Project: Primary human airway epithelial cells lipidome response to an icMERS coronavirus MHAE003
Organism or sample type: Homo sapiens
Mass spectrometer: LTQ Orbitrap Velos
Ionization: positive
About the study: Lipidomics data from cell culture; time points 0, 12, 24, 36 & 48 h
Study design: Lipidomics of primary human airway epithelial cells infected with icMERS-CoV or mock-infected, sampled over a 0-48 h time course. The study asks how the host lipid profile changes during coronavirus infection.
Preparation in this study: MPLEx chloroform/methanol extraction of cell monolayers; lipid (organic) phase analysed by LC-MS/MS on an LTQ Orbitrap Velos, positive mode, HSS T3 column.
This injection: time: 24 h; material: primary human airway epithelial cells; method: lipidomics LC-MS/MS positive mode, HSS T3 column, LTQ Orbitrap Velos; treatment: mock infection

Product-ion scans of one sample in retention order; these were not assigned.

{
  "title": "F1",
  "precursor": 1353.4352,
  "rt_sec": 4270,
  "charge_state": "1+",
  "ms2": [[608.859,34],[741.939,26],[742.823,35],[748.959,36],[751.148,44],[766.926,71],[768.090,42],[768.966,49],[779.106,30],[793.016,100],[991.304,27],[1087.270,41],[1293.730,26],[1335.620,76]]
}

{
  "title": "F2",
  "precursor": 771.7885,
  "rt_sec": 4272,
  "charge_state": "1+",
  "ms2": [[435.656,9],[463.699,7],[505.724,7],[547.720,6],[561.825,7],[575.792,7],[589.827,8],[603.854,6],[645.976,7],[713.954,9],[716.011,8],[735.954,9],[753.062,10],[754.043,100]]
}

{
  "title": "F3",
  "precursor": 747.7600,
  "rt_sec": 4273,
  "ms2": [[184.152,6],[243.243,9],[463.738,5],[477.745,8],[606.879,23],[634.955,7],[674.029,3],[687.984,4],[689.994,6],[691.929,3],[712.076,12],[729.127,13],[730.004,100],[730.914,8]]
}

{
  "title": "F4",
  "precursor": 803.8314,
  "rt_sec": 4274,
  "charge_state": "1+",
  "ms2": [[482.818,4],[510.779,4],[520.858,5],[534.891,2],[538.821,100],[566.905,6],[610.945,4],[745.035,2],[748.868,3],[769.040,5],[770.063,4],[773.080,2],[787.097,50],[788.059,7]]
}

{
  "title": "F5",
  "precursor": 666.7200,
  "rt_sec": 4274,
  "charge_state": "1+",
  "ms2": [[272.294,11],[282.315,10],[311.291,7],[338.376,17],[339.381,13],[352.393,32],[353.397,41],[354.402,6],[356.388,80],[357.392,100],[358.394,31],[592.630,6],[647.727,24],[648.735,7]]
}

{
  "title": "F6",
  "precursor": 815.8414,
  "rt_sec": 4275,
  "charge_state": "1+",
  "ms2": [[184.139,18],[561.773,9],[609.977,9],[630.851,4],[756.155,7],[758.097,12],[760.014,41],[771.839,4],[780.068,20],[784.146,6],[786.050,4],[797.285,7],[798.086,100],[799.139,7]]
}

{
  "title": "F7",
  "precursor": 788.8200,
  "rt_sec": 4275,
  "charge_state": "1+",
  "ms2": [[95.085,4],[97.101,4],[109.101,7],[111.116,3],[121.101,2],[123.117,4],[151.148,2],[184.073,100],[185.077,3],[770.818,6]]
}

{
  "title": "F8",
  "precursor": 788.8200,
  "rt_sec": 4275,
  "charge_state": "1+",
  "ms2": [[184.230,17],[552.806,10],[603.837,8],[728.925,6],[730.908,5],[731.964,9],[733.065,10],[753.121,18],[754.089,8],[757.332,4],[761.135,6],[770.165,26],[771.037,100],[772.021,38]]
}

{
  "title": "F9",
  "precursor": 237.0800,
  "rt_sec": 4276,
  "ms2": [[116.968,43],[134.978,5],[195.036,100],[237.083,12]]
}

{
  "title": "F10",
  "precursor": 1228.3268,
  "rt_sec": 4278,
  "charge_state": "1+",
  "ms2": [[608.867,98],[620.915,100],[621.806,11],[622.938,21],[624.801,68],[625.731,41],[640.796,13],[641.723,9],[652.753,28],[653.747,46],[666.820,15],[667.813,21],[1168.538,23],[1210.542,42]]
}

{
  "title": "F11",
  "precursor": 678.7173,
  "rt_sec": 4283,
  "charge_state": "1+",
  "ms2": [[103.039,4],[300.326,7],[310.342,2],[323.330,100],[328.357,17],[338.378,29],[340.357,10],[341.360,11],[352.392,4],[354.371,3],[356.388,25],[380.387,2],[426.394,10],[648.701,6]]
}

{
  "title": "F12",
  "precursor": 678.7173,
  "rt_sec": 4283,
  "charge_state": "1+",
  "ms2": [[298.346,5],[440.798,4],[524.894,5],[548.875,5],[590.923,4],[608.894,6],[618.882,14],[620.829,11],[622.915,5],[643.823,5],[648.968,14],[659.927,16],[660.967,100],[661.921,61]]
}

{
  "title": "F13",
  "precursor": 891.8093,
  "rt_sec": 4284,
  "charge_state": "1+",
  "ms2": [[535.767,21],[553.813,29],[571.854,22],[577.786,51],[590.814,24],[591.779,35],[592.835,31],[603.826,28],[605.849,22],[606.849,34],[835.976,37],[873.225,58],[874.209,100],[875.082,69]]
}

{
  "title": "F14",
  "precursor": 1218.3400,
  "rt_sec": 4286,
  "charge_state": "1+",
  "ms2": [[608.670,50],[609.674,100],[610.677,48]]
}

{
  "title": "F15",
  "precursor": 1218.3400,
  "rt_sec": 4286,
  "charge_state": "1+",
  "ms2": [[608.916,53],[609.887,100],[610.849,49],[611.583,2]]
}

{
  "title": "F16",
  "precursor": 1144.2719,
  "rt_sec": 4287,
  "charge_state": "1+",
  "ms2": [[515.667,14],[543.705,9],[583.655,10],[585.947,9],[605.955,10],[640.365,9],[676.013,10],[694.125,9],[831.832,9],[891.953,11],[1012.294,11],[1028.317,9],[1126.577,21],[1144.277,100]]
}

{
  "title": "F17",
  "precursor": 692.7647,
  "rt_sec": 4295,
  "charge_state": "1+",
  "ms2": [[139.141,2],[153.154,3],[169.192,2],[328.399,7],[357.359,2],[673.593,3],[675.013,27],[675.905,100]]
}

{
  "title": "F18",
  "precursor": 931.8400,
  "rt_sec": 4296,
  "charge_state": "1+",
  "ms2": [[603.890,18],[604.769,28],[605.725,50],[606.753,27],[629.722,12],[630.866,52],[631.780,94],[632.767,76],[633.749,13],[647.783,9],[897.148,13],[913.298,17],[914.114,57],[915.073,100]]
}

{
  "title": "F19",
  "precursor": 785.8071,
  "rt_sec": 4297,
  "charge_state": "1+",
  "ms2": [[435.658,5],[449.691,5],[533.713,5],[561.784,5],[575.906,5],[702.024,6],[728.054,9],[729.041,8],[730.000,12],[739.925,6],[750.043,10],[767.105,12],[768.064,100],[769.166,6]]
}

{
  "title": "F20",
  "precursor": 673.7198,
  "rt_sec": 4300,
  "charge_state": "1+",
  "ms2": [[404.651,5],[477.679,14],[505.715,11],[519.729,14],[533.766,11],[547.763,13],[561.760,12],[575.874,10],[589.805,12],[603.889,9],[617.900,9],[655.019,9],[655.906,100],[656.854,7]]
}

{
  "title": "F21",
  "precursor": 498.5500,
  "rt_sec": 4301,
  "ms2": [[303.234,67],[341.741,27],[370.686,20],[372.661,18],[384.654,16],[427.668,16],[440.450,32],[441.977,21],[451.723,58],[452.688,61],[466.903,27],[479.804,47],[480.655,100],[481.564,22]]
}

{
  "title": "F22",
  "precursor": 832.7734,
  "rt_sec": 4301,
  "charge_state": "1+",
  "ms2": [[184.073,72],[230.758,21],[287.860,22],[356.383,22],[367.145,27],[525.599,23],[590.161,23],[608.670,23],[692.459,25],[745.365,19],[773.858,24],[774.869,21],[798.142,19],[814.881,100]]
}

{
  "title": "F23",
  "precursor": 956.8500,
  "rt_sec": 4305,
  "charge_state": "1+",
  "ms2": [[603.773,13],[604.771,23],[605.798,11],[629.806,9],[630.799,17],[631.784,13],[655.799,20],[656.822,51],[657.814,34],[921.147,9],[922.139,10],[938.382,10],[939.153,95],[940.124,100]]
}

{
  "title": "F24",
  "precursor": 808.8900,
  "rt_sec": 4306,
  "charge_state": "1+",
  "ms2": [[748.729,2],[749.785,3],[752.957,7],[753.968,11],[760.164,4],[773.237,9],[774.187,8],[791.083,100],[792.082,7]]
}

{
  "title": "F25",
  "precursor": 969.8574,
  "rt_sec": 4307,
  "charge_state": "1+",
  "ms2": [[667.838,7],[910.198,13],[911.190,6],[912.304,7],[913.476,6],[914.203,7],[933.316,5],[934.274,11],[935.151,4],[937.216,4],[938.307,4],[951.299,50],[952.261,100],[953.231,16]]
}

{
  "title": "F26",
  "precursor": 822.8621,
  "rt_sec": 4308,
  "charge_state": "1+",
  "ms2": [[523.682,62],[549.683,66],[551.736,33],[577.798,27],[735.053,19],[740.080,10],[752.146,15],[758.217,25],[767.078,32],[770.112,23],[787.991,42],[804.255,19],[805.066,100],[806.089,23]]
}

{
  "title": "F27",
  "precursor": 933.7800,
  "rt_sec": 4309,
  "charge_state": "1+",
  "ms2": [[599.716,25],[623.782,8],[625.750,38],[627.719,21],[629.757,8],[649.741,37],[651.736,100],[652.758,9],[653.766,15],[677.770,34],[878.035,6],[915.364,11],[916.186,25],[917.081,9]]
}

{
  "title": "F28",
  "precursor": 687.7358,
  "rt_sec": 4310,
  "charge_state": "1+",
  "ms2": [[463.724,11],[477.721,12],[491.820,12],[505.740,12],[533.779,12],[547.777,12],[561.820,12],[575.787,14],[589.910,12],[603.878,13],[617.888,13],[632.001,13],[668.952,11],[669.992,100]]
}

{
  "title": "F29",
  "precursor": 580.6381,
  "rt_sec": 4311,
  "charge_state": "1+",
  "ms2": [[562.883,100],[563.882,57]]
}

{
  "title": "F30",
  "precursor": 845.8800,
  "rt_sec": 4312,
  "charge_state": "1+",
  "ms2": [[561.854,10],[577.793,6],[608.871,26],[609.848,100],[660.820,14],[785.977,5],[789.126,5],[789.973,38],[810.182,16],[814.153,6],[818.179,5],[827.190,6],[828.086,87],[829.062,19]]
}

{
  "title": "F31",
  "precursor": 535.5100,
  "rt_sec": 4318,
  "ms2": [[123.142,5],[281.297,11],[289.353,7],[477.581,4],[499.704,10],[516.741,15],[517.712,100]]
}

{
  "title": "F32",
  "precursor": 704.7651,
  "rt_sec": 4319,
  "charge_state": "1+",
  "ms2": [[184.198,8],[362.677,4],[365.381,6],[563.806,4],[606.911,5],[644.960,4],[646.975,7],[659.010,4],[668.956,9],[670.045,13],[686.042,27],[687.017,85],[687.953,100],[689.986,10]]
}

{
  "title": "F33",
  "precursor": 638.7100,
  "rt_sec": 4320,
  "ms2": [[620.016,100],[621.049,9]]
}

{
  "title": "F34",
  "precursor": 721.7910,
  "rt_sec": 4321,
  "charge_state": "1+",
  "ms2": [[157.135,11],[595.633,8],[632.951,10],[661.937,15],[663.837,9],[665.858,11],[703.041,79],[703.976,81],[705.023,100],[705.833,9]]
}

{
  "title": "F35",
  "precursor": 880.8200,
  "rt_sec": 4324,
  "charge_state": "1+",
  "ms2": [[552.708,17],[553.798,19],[577.740,24],[578.743,73],[579.753,100],[580.768,64],[581.762,69],[605.793,18],[606.787,65],[607.775,87],[825.006,6],[862.182,15],[863.164,25],[864.107,29]]
}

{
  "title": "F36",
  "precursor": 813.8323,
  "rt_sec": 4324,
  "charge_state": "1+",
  "ms2": [[184.231,5],[519.792,8],[533.783,5],[547.679,5],[589.926,5],[645.800,6],[687.977,5],[729.958,5],[754.073,5],[756.051,8],[758.117,10],[768.048,5],[778.094,10],[796.097,100]]
}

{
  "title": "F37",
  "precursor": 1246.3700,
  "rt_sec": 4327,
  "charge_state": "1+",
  "ms2": [[296.331,11],[297.334,7],[324.361,9],[325.366,6],[352.394,16],[353.397,13],[591.663,7],[608.670,51],[609.673,94],[610.677,43],[619.692,7],[636.701,48],[637.705,100],[638.708,53]]
}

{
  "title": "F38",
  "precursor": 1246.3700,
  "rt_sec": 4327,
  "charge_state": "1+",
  "ms2": [[608.880,44],[609.873,84],[610.887,43],[636.901,46],[637.931,100],[638.909,48]]
}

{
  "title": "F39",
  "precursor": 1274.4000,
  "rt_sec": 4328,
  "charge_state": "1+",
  "ms2": [[619.694,2],[636.701,48],[637.705,100],[638.708,47]]
}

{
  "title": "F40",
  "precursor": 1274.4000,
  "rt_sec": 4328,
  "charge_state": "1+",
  "ms2": [[636.938,57],[637.902,100],[638.873,48]]
}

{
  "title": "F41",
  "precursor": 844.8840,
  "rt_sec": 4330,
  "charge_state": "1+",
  "ms2": [[562.877,10],[576.740,6],[587.804,8],[588.723,17],[589.733,6],[590.832,10],[608.941,100],[659.814,15],[787.260,6],[789.085,18],[809.108,8],[810.127,16],[827.082,80],[828.084,71]]
}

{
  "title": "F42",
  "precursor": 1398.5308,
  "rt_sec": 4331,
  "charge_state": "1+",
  "ms2": [[506.565,3],[636.701,12],[637.705,10],[762.843,81],[763.845,100]]
}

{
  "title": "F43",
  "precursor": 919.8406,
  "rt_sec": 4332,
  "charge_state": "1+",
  "ms2": [[592.793,12],[604.777,5],[605.878,6],[606.934,5],[619.926,12],[620.793,17],[631.825,6],[632.847,6],[663.092,6],[863.973,100],[872.225,6],[901.293,25],[902.197,42],[903.174,22]]
}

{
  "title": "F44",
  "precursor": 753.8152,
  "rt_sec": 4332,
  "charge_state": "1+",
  "ms2": [[118.123,8],[324.363,11],[352.394,11],[608.671,3],[618.692,9],[622.687,2],[636.702,100]]
}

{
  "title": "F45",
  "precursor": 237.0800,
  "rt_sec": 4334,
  "ms2": [[116.968,40],[134.978,4],[195.036,100],[237.083,12]]
}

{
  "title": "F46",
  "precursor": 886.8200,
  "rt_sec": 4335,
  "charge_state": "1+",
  "ms2": [[535.639,6],[563.742,9],[587.844,6],[600.586,7],[601.781,8],[602.763,6],[603.764,13],[628.683,6],[629.748,14],[830.042,100],[831.041,97],[868.218,11],[869.139,31],[870.029,45]]
}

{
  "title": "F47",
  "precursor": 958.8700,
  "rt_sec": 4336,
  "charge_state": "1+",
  "ms2": [[603.746,16],[604.747,28],[605.734,15],[630.771,32],[631.773,32],[632.764,35],[633.776,18],[657.764,39],[658.796,94],[659.799,64],[660.782,18],[940.392,15],[941.141,93],[942.074,100]]
}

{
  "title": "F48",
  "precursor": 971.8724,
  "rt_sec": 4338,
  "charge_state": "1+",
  "ms2": [[688.032,5],[898.233,4],[912.098,12],[914.155,8],[915.073,14],[916.095,14],[925.264,9],[926.306,5],[935.243,6],[936.229,8],[937.180,8],[953.283,63],[954.239,100],[955.204,15]]
}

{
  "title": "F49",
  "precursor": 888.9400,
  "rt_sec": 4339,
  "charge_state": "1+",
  "ms2": [[589.860,5],[603.729,22],[604.759,55],[605.752,34],[606.774,27],[631.869,5],[632.809,14],[831.110,14],[832.050,27],[833.082,34],[854.261,9],[870.213,13],[871.201,100],[872.115,39]]
}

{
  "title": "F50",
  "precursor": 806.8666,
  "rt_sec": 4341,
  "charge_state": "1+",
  "ms2": [[550.764,3],[718.863,3],[731.060,3],[731.773,3],[744.052,3],[747.968,2],[751.019,4],[754.056,9],[771.296,2],[772.078,21],[775.113,4],[788.283,5],[789.106,31],[790.068,100]]
}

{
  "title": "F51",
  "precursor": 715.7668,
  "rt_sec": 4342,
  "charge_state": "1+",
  "ms2": [[193.173,9],[474.651,12],[505.681,8],[519.687,9],[547.822,9],[561.752,9],[575.837,7],[589.818,10],[603.848,10],[631.922,9],[645.870,7],[659.943,8],[697.014,12],[697.981,100]]
}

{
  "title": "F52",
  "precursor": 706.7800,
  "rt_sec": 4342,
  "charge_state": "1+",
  "ms2": [[184.154,11],[552.793,4],[636.026,6],[646.846,5],[660.937,4],[687.995,15],[689.013,100],[689.957,95]]
}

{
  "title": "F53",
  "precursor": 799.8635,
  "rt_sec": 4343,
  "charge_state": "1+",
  "ms2": [[547.616,8],[603.873,4],[658.868,5],[687.055,5],[688.093,4],[715.972,5],[742.072,5],[743.273,5],[744.063,11],[764.093,5],[767.986,5],[781.188,5],[782.099,100],[782.954,9]]
}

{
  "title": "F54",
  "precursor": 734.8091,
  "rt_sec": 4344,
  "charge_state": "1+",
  "ms2": [[716.101,7],[717.252,33],[718.006,100]]
}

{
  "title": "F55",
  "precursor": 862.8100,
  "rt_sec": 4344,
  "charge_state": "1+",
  "ms2": [[95.086,4],[97.101,9],[231.172,5],[273.220,4],[300.331,4],[538.589,28],[550.593,7],[590.655,8],[594.654,100],[606.656,9],[609.661,8],[610.648,4],[622.688,4],[844.915,28]]
}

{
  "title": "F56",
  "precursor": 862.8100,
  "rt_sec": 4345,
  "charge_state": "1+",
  "ms2": [[538.819,28],[566.831,8],[577.796,9],[578.748,15],[579.703,14],[594.871,100],[604.728,19],[605.754,29],[800.040,10],[807.143,7],[828.075,7],[844.221,33],[845.154,65],[846.139,14]]
}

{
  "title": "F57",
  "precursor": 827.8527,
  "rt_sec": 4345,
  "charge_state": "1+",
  "ms2": [[323.390,6],[421.663,4],[449.492,4],[575.646,13],[715.775,4],[768.076,5],[770.113,8],[772.028,6],[782.164,4],[786.137,4],[792.102,11],[809.259,8],[810.101,100],[811.150,4]]
}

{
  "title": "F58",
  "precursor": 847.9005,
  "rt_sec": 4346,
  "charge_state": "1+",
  "ms2": [[549.099,11],[549.859,26],[551.778,7],[575.836,17],[577.702,30],[603.737,6],[793.122,8],[793.993,15],[796.148,10],[813.155,8],[814.145,33],[830.167,12],[831.156,100],[832.128,72]]
}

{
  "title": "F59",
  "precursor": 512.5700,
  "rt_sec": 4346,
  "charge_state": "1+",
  "ms2": [[197.964,2],[228.241,3],[250.076,3],[266.220,3],[285.116,3],[356.391,19],[357.392,100],[358.395,93],[486.096,3],[490.518,3]]
}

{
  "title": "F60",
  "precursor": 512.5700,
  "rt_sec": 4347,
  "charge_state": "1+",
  "ms2": [[359.110,100],[360.337,3],[454.494,4],[468.307,3],[493.902,4],[494.683,14],[495.592,9]]
}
